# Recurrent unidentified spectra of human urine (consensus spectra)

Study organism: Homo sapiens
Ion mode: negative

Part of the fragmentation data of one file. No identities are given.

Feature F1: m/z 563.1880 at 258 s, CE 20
149.047  100%; 172.991  22%; 281.089  10%

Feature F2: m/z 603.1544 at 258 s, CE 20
260.022  100%; 261.026  7%

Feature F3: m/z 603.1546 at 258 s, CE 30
260.022  100%; 261.026  7%; 199.006  6%

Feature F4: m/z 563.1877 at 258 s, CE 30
149.047  100%; 172.991  10%; 281.089  7%

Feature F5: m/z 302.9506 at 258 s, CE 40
93.035  100%; 172.991  98%; 194.998  18%; 79.957  15%

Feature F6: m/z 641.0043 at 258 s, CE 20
543.035  100%; 260.022  63%; 282.004  20%; 544.038  17%; 361.962  7%; 96.959  6%; 261.026  5%

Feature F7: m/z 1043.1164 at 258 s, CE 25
260.022  100%; 339.978  15%; 261.025  5%

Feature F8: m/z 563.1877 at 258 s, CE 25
149.047  100%; 172.991  12%; 281.089  7%

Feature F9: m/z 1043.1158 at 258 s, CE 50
260.022  100%; 199.005  15%; 180.064  12%; 261.025  6%; 215.000  5%

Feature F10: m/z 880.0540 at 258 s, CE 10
521.053  100%; 782.084  23%; 260.022  20%; 194.926  19%; 522.057  14%; 357.990  8%; 601.011  6%; 783.087  6%; 96.959  5%

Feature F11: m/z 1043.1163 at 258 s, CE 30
260.022  100%; 261.025  5%

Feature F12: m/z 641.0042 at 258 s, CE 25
260.022  100%; 282.004  33%; 543.035  29%; 361.961  8%; 261.026  6%; 96.959  5%; 379.961  5%; 544.038  5%

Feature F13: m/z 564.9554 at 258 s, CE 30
172.991  100%; 368.972  7%

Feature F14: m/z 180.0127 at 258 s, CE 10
180.012  100%; 136.910  1%

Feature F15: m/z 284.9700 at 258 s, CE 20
172.991  100%; 212.984  5%; 145.062  5%

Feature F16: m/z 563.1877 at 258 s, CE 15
149.047  100%; 281.089  22%; 172.991  9%

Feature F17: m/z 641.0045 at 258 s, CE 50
260.022  100%; 199.006  52%; 180.065  50%; 282.004  46%; 215.001  20%; 119.049  14%; 96.959  11%; 185.998  8%; 300.002  8%; 79.956  6%

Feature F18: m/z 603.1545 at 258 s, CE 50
180.065  100%; 199.006  65%; 260.022  61%; 119.049  36%; 215.001  27%; 79.956  15%; 185.998  10%; 96.959  9%; 163.039  7%; 181.069  6%

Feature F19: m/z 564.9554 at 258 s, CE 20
368.972  100%; 172.991  81%

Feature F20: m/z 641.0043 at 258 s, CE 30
260.022  100%; 282.004  32%; 261.026  7%; 96.959  5%; 543.035  4%

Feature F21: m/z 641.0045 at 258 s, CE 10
543.036  100%; 544.039  16%; 260.023  4%

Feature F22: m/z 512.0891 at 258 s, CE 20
172.991  100%

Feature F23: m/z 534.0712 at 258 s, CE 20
172.991  100%; 534.069  21%; 338.089  9%

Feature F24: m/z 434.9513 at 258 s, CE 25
172.991  100%; 238.969  6%

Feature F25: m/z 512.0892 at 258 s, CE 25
172.991  100%

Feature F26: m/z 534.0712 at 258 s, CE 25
172.991  100%; 338.089  6%

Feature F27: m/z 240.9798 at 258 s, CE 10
172.991  100%

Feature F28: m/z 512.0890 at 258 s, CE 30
172.991  100%; 93.034  5%

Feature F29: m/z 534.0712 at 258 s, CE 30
172.991  100%; 113.024  4%

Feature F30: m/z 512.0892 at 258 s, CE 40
172.991  100%; 93.035  17%

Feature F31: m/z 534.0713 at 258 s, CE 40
172.991  100%; 93.035  11%

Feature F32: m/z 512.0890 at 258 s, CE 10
172.991  100%

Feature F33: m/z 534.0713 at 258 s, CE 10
534.069  100%; 172.991  17%; 338.089  1%

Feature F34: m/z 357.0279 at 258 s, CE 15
172.991  100%; 285.005  20%; 357.026  6%; 276.973  6%; 113.024  5%

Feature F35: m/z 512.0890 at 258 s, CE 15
172.991  100%

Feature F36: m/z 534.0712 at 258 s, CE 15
534.069  100%; 172.991  90%; 338.089  9%

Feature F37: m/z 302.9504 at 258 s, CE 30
172.991  100%; 93.034  17%; 222.992  9%; 194.997  6%

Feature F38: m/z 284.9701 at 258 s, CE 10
172.991  100%; 212.984  55%; 284.969  17%

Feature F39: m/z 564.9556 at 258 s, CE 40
172.991  100%; 93.035  5%

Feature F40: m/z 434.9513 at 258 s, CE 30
172.991  100%; 93.034  4%

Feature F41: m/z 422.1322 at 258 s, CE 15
422.131  100%; 172.991  3%; 342.953  1%; 113.024  1%; 246.992  1%

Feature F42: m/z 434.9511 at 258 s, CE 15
172.991  100%; 434.950  8%; 238.969  6%

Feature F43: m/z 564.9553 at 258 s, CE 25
172.991  100%; 368.972  30%

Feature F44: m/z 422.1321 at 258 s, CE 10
422.131  100%; 172.991  2%

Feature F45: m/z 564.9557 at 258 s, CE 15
368.972  100%; 172.991  21%

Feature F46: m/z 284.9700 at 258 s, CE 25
172.991  100%; 145.062  8%

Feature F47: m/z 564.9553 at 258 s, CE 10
368.972  100%; 172.991  11%; 564.953  4%

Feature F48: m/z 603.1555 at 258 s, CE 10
260.023  100%; 603.154  7%; 261.026  7%

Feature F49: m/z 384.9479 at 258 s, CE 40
172.991  100%; 304.981  45%; 93.035  41%; 79.957  8%

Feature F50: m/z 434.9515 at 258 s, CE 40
172.991  100%; 93.035  25%; 159.012  7%; 179.035  7%; 79.957  5%

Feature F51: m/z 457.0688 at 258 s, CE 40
172.991  100%; 93.034  17%

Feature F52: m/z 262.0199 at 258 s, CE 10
262.019  100%; 200.010  3%; 181.070  2%; 145.061  1%; 201.003  1%; 181.879  1%; 216.896  1%; 216.005  1%; 179.882  1%; 199.007  1%

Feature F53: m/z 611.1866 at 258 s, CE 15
329.088  100%; 113.024  5%; 175.025  4%

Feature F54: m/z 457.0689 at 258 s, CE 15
172.991  100%

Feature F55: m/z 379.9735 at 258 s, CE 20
260.023  100%; 282.005  31%; 379.973  9%; 261.026  8%; 96.959  6%

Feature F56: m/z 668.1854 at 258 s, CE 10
338.088  100%; 329.088  11%; 172.991  7%

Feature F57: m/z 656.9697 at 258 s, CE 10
559.001  100%; 395.937  35%; 656.968  34%; 560.004  14%; 260.023  7%; 475.894  5%

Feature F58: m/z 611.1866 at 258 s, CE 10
329.088  100%

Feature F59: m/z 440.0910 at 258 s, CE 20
96.959  100%

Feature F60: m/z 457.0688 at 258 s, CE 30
172.991  100%

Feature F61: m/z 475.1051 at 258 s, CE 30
212.039  100%; 172.991  58%; 113.024  17%; 388.071  10%; 402.948  6%; 308.905  4%; 85.029  4%

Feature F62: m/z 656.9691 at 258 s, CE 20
395.937  100%; 559.000  64%; 479.043  55%; 260.022  14%; 560.003  11%; 480.047  7%; 396.940  7%; 377.926  7%; 96.959  5%

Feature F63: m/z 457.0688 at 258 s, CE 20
172.991  100%

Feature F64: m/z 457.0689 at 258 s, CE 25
172.991  100%

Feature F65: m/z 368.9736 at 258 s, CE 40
172.991  100%; 93.035  38%; 79.957  7%

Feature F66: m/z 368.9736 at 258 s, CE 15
172.991  100%; 368.972  18%

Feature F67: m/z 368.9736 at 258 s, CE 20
172.991  100%

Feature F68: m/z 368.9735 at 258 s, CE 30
172.991  100%; 93.035  6%

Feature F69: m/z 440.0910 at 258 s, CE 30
96.959  100%

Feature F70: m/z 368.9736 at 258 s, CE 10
368.972  100%; 172.991  84%

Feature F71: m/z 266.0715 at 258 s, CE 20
266.071  100%; 124.007  18%; 180.012  2%; 150.042  2%; 237.986  1%

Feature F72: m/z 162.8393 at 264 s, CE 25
162.839  100%; 82.030  2%; 119.050  2%; 118.993  2%; 59.014  1%; 147.033  1%; 135.045  1%; 90.986  1%

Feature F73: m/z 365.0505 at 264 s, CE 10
365.049  100%; 321.059  1%; 172.991  1%

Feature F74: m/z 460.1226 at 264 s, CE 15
460.121  100%; 172.991  5%; 418.111  5%; 307.067  2%; 212.002  2%

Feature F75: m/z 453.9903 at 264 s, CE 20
258.008  100%; 172.991  16%; 453.988  11%

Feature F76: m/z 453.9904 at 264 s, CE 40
258.008  100%; 178.051  45%; 172.991  26%; 176.035  7%; 79.957  5%

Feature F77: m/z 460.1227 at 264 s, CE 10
460.121  100%; 172.991  4%; 418.111  1%; 212.002  1%

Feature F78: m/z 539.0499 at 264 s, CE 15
172.991  100%; 539.048  48%; 363.016  9%

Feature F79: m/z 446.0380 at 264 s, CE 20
96.959  100%; 446.037  22%; 326.088  9%

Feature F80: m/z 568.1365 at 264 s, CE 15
172.991  100%

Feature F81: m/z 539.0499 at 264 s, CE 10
539.048  100%; 172.991  27%; 363.016  2%

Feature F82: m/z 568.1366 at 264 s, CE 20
172.991  100%

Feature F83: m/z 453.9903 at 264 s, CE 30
258.008  100%; 172.991  18%; 178.051  4%

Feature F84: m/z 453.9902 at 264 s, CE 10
453.988  100%; 258.008  22%; 172.991  3%

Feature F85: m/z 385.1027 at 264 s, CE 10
385.102  100%; 298.069  7%; 96.960  1%

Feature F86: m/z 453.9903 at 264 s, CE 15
258.008  100%; 453.989  64%; 172.991  14%

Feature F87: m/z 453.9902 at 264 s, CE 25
258.008  100%; 172.991  16%

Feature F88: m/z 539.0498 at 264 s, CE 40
172.991  100%; 93.035  12%; 167.035  4%

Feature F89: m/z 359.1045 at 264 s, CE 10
359.103  100%; 228.034  7%; 341.147  5%; 172.991  2%; 312.986  2%; 299.063  1%; 210.052  1%; 174.987  1%; 341.057  1%; 113.024  1%

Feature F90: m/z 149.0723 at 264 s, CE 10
149.072  100%; 92.050  21%

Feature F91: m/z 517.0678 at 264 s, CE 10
172.991  100%

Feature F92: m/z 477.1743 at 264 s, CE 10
477.173  100%; 172.991  8%; 258.008  3%; 409.114  1%

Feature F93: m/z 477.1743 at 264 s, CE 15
477.173  100%; 172.991  7%; 258.008  2%

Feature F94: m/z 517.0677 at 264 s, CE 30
172.991  100%; 93.034  5%

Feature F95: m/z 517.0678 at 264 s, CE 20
172.991  100%

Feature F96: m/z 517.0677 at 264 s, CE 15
172.991  100%

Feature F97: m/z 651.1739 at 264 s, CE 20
172.991  100%

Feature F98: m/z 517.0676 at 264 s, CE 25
172.991  100%

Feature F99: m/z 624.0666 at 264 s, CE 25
258.008  100%

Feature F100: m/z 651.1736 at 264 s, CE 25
172.991  100%
